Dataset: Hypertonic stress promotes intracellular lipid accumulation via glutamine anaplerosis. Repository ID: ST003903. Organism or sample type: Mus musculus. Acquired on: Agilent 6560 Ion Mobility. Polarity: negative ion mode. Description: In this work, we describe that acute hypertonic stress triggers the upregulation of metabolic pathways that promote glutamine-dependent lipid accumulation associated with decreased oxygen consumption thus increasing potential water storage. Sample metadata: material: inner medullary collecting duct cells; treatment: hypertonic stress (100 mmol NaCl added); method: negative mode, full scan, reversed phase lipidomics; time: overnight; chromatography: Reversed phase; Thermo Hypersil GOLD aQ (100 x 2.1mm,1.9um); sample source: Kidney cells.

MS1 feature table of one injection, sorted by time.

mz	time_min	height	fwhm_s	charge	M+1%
321.0070	10.82	1.2e4	30	-	-
463.0172	10.82	1.2e4	322	-	-
403.0119	10.82	1.2e4	68	-	-
645.0314	10.82	1.0e4	321	-	-
375.0060	10.82	1.0e4	66	-	-
180.9909	10.82	9.9e3	92	-	-
931.0586	10.82	8.0e3	86	-	-
323.0098	10.83	1.8e4	278	-	-
419.0143	10.83	1.3e4	201	-	-
447.0187	10.83	1.2e4	178	-	-
381.0090	10.83	1.2e4	171	-	-
377.0098	10.83	1.2e4	206	-	-
531.0213	10.83	1.2e4	329	-	-
583.0283	10.83	1.1e4	206	-	-
477.0201	10.83	1.1e4	69	-	-
343.0056	10.83	1.1e4	88	-	-
209.0033	10.83	1.1e4	353	-	-
267.0002	10.83	1.1e4	72	-	-
677.0346	10.83	1.1e4	323	-	-
283.0056	10.83	1.0e4	6	-	-
585.0271	10.83	1.0e4	77	-	-
244.9945	10.83	9.8e3	12	-	-
789.0454	10.83	9.4e3	274	-	-
883.5241	10.83	8.6e3	10	-	-
875.0527	10.83	7.8e3	65	-	-
276.9965	10.85	1.4e4	64	-	-
415.0149	10.85	1.3e4	330	-	-
539.0251	10.85	1.1e4	330	-	-
315.0073	10.85	1.0e4	23	-	-
639.0343	10.85	1.0e4	314	-	-
295.0020	10.85	1.0e4	29	-	-
607.0315	10.85	9.9e3	128	-	-
617.0302	10.85	9.4e3	90	-	-
222.9985	10.85	8.6e3	20	-	-
341.0052	10.87	1.8e4	324	-	-
239.0594	10.87	1.6e4	7	-	-
339.0072	10.87	1.5e4	325	-	-
455.0156	10.87	1.4e4	325	-	-
551.0266	10.87	1.3e4	131	-	-
537.0225	10.87	1.2e4	322	-	-
623.0316	10.87	1.1e4	244	-	-
509.0233	10.87	1.1e4	25	-	-
673.0361	10.87	1.1e4	322	-	-
407.0104	10.87	1.0e4	152	-	-
327.0040	10.87	1.0e4	27	-	-
821.0483	10.87	9.2e3	323	-	-
538.4919	10.87	8.7e3	10	-	-
898.5602	10.88	1.5e4	9	1	76
241.0068	10.88	1.4e4	94	-	-
325.0024	10.88	1.2e4	63	-	-
545.0237	10.88	1.2e4	325	-	-
451.0162	10.88	1.2e4	133	-	-
501.0215	10.88	1.1e4	95	-	-
385.0105	10.88	1.1e4	20	-	-
565.0259	10.88	1.1e4	328	-	-
365.0121	10.88	1.1e4	116	-	-
411.0143	10.88	1.1e4	25	-	-
785.0460	10.88	9.7e3	322	-	-
218.9883	10.88	9.4e3	10	-	-
259.0012	10.90	1.8e4	91	-	-
369.0030	10.90	1.4e4	16	-	-
363.0091	10.90	1.4e4	256	-	-
497.0213	10.90	1.2e4	328	-	-
244.9974	10.90	1.1e4	23	-	-
279.0042	10.90	9.6e3	25	-	-
228.9910	10.90	9.2e3	23	-	-
387.0155	10.92	1.4e4	26	-	-
754.5026	10.92	1.3e4	11	1	51
527.0235	10.92	1.3e4	127	-	-
361.0093	10.92	1.2e4	329	-	-
257.0033	10.92	1.1e4	326	-	-
274.9988	10.92	1.1e4	23	-	-
619.0305	10.92	1.1e4	190	-	-
443.0163	10.92	1.1e4	96	-	-
260.9977	10.92	9.4e3	13	-	-
901.5418	10.92	9.1e3	12	-	-
557.0313	10.92	8.9e3	9	-	-
355.0132	10.93	1.5e4	268	-	-
194.9897	10.93	1.5e4	92	-	-
242.9912	10.93	1.4e4	35	-	-
317.0046	10.93	1.3e4	262	-	-
927.5364	10.95	1.5e4	22	1	55
1173.7595	10.95	1.4e4	7	1	89
413.0127	10.95	1.3e4	207	-	-
555.0243	10.95	1.0e4	152	-	-
761.5342	10.95	9.7e3	5	-	-
309.0008	10.96	1.6e4	277	-	-
331.0040	10.96	1.4e4	257	-	-
276.9936	10.96	1.3e4	7	-	-
336.9990	10.96	1.2e4	10	-	-
297.0012	10.96	1.1e4	49	-	-
481.0178	10.96	1.1e4	349	-	-
777.0435	10.96	8.9e3	156	-	-
893.0549	10.96	8.5e3	324	-	-
679.5324	10.96	8.5e3	4	-	-
271.0179	10.96	8.1e3	11	-	-
666.5100	10.96	7.9e3	57	-	-
650.4037	10.98	1.7e4	8	1	40
433.0141	10.98	1.5e4	181	-	-
680.4141	10.98	1.5e4	8	-	-
280.9992	10.98	1.4e4	36	-	-
230.9883	10.98	1.2e4	9	-	-
421.0129	10.98	1.2e4	162	-	-
264.9911	10.98	1.1e4	7	-	-
461.0184	10.98	1.1e4	111	-	-
541.0254	10.98	1.0e4	318	-	-
475.0178	10.98	1.0e4	9	-	-
846.5815	10.98	9.1e3	11	-	-
271.0041	10.98	8.9e3	7	-	-
843.0506	10.98	8.6e3	319	-	-
218.9884	10.98	8.5e3	8	-	-
286.9995	11.00	1.5e4	47	-	-
469.0194	11.00	1.3e4	281	-	-
369.0081	11.00	1.3e4	11	-	-
283.0026	11.00	1.1e4	10	-	-
457.0168	11.00	1.1e4	316	-	-
292.9994	11.00	1.0e4	77	-	-
711.0385	11.00	1.0e4	305	-	-
810.5173	11.00	9.1e3	4	-	-
216.9916	11.00	8.9e3	22	-	-
199.0000	11.00	8.3e3	8	-	-
895.0548	11.00	8.0e3	267	-	-
345.0077	11.01	1.2e4	73	-	-
445.0161	11.01	1.2e4	320	-	-
298.9947	11.01	1.2e4	6	-	-
254.9948	11.01	1.2e4	8	-	-
595.0273	11.01	1.1e4	320	-	-
695.0357	11.01	1.1e4	84	-	-
715.0396	11.01	1.1e4	247	-	-
439.0135	11.01	1.0e4	168	-	-
657.0347	11.01	1.0e4	24	-	-
655.0348	11.01	1.0e4	292	-	-
266.9997	11.01	1.0e4	10	-	-
299.0129	11.01	9.4e3	6	-	-
265.0099	11.01	9.1e3	7	-	-
929.0578	11.01	7.7e3	320	-	-
449.0155	11.03	1.1e4	184	-	-
397.0147	11.03	1.1e4	4	-	-
503.0201	11.03	1.1e4	168	-	-
517.0200	11.03	1.1e4	120	-	-
315.0079	11.03	9.7e3	7	-	-
769.0441	11.03	9.4e3	321	-	-
204.9909	11.05	1.5e4	329	-	-
547.0245	11.05	1.3e4	263	-	-
797.0469	11.05	9.2e3	303	-	-
969.0604	11.05	7.7e3	317	-	-
643.0333	11.06	1.1e4	331	-	-
779.0451	11.08	9.5e3	193	-	-
811.0475	11.08	8.9e3	176	-	-
139.0068	11.11	2.5e4	12	-	-
553.4799	11.11	1.6e4	5	-	-
538.3946	11.13	2.3e4	5	-	-
864.5941	11.13	2.1e4	8	-	-
565.5186	11.13	1.9e4	21	-	-
495.4413	11.13	1.7e4	12	-	-
692.4637	11.13	1.6e4	6	-	-
579.4979	11.13	1.4e4	10	-	-
523.4722	11.13	1.4e4	14	-	-
539.3948	11.13	1.4e4	7	-	-
601.3104	11.13	1.4e4	9	-	-
639.5537	11.13	1.4e4	10	-	-
511.3983	11.13	1.3e4	10	-	-
383.2794	11.13	1.2e4	12	-	-
539.4668	11.13	1.2e4	9	-	-
355.2848	11.13	1.2e4	9	-	-
610.3051	11.13	1.2e4	7	-	-
509.4197	11.13	1.1e4	8	-	-
467.3725	11.13	1.1e4	10	-	-
515.3203	11.13	1.1e4	7	-	-
467.4088	11.13	1.1e4	7	-	-
556.2690	11.13	1.1e4	6	-	-
552.2660	11.13	1.1e4	7	-	-
327.2168	11.13	1.0e4	9	-	-
679.5852	11.15	2.4e4	11	1	56
593.5135	11.15	2.4e4	11	1	38
705.4700	11.15	2.3e4	7	-	-
651.5559	11.15	2.3e4	11	1	53
581.5126	11.15	2.0e4	11	-	-
735.6138	11.15	1.9e4	11	1	50
869.5185	11.15	1.9e4	10	-	-
691.5868	11.15	1.8e4	11	-	-
609.4988	11.15	1.8e4	11	-	-
695.5797	11.15	1.7e4	10	-	-
807.6619	11.15	1.6e4	9	-	-
1211.7526	11.15	1.5e4	4	-	-
505.2625	11.15	1.5e4	9	-	-
503.2841	11.15	1.4e4	10	-	-
579.5327	11.15	1.4e4	13	-	-
507.2781	11.15	1.4e4	7	-	-
851.6901	11.15	1.3e4	9	-	-
461.2370	11.15	1.3e4	11	-	-
445.2426	11.15	1.3e4	12	-	-
619.3170	11.15	1.3e4	7	-	-
199.0061	11.15	1.3e4	10	-	-
830.4762	11.15	1.3e4	4	-	-
503.2453	11.15	1.3e4	8	-	-
519.2795	11.15	1.3e4	7	-	-
523.5057	11.15	1.3e4	9	-	-
475.2554	11.15	1.3e4	9	-	-
570.2794	11.15	1.2e4	8	-	-
